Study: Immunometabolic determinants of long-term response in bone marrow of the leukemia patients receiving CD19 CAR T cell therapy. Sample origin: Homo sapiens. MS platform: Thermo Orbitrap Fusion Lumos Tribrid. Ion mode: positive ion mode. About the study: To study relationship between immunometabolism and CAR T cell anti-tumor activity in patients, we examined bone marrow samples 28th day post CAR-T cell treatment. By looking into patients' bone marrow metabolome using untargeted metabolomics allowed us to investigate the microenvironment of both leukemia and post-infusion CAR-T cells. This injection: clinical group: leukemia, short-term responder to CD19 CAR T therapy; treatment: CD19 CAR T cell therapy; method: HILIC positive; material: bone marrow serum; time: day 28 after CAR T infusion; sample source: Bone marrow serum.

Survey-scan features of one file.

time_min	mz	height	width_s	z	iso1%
5.68	417.2403	2.0e5	3	-	-
5.70	181.0285	8.9e5	19	1	7
5.70	170.1288	7.3e5	13	-	-
5.70	138.0549	5.9e5	7	-	-
5.70	118.0862	5.0e5	33	-	-
5.70	236.1760	2.9e5	5	-	-
5.70	234.1965	2.1e5	15	-	-
5.70	179.0353	1.7e5	9	-	-
5.70	113.0458	1.6e5	12	-	-
5.71	158.0124	1.9e5	18	-	-
5.72	248.0755	1.7e6	5	1	9
5.72	130.0611	6.3e5	6	-	-
5.72	274.2013	2.1e5	4	-	-
5.72	264.0495	1.7e5	5	-	-
5.73	124.0869	1.6e6	8	1	7
5.73	284.1467	1.2e6	5	-	-
5.73	125.1073	8.1e5	4	-	-
5.73	197.1284	2.8e5	12	-	-
5.73	206.1176	1.8e5	9	-	-
5.73	100.1121	1.7e5	22	-	-
5.73	153.0407	1.7e5	5	-	-
5.74	158.1539	1.4e6	4	1	9
5.74	140.0019	1.2e6	19	-	-
5.74	240.1020	7.9e5	8	1	19
5.74	200.9966	2.9e5	21	-	-
5.74	157.9746	1.9e5	12	-	-
5.75	472.3031	1.3e6	2	1	31
5.75	199.0012	7.2e5	19	-	-
5.75	467.3476	5.7e5	2	-	-
5.75	479.2286	3.2e5	2	-	-
5.75	339.2681	3.1e5	2	-	-
5.75	200.0230	2.2e5	17	-	-
5.75	74.0982	2.1e5	7	-	-
5.75	330.2277	2.0e5	2	-	-
5.76	151.0866	1.3e6	3	-	-
5.76	383.1043	9.6e5	3	-	-
5.76	463.2323	4.4e5	2	-	-
5.76	385.1012	3.0e5	3	-	-
5.76	484.3035	2.8e5	2	-	-
5.76	576.1628	2.4e5	2	-	-
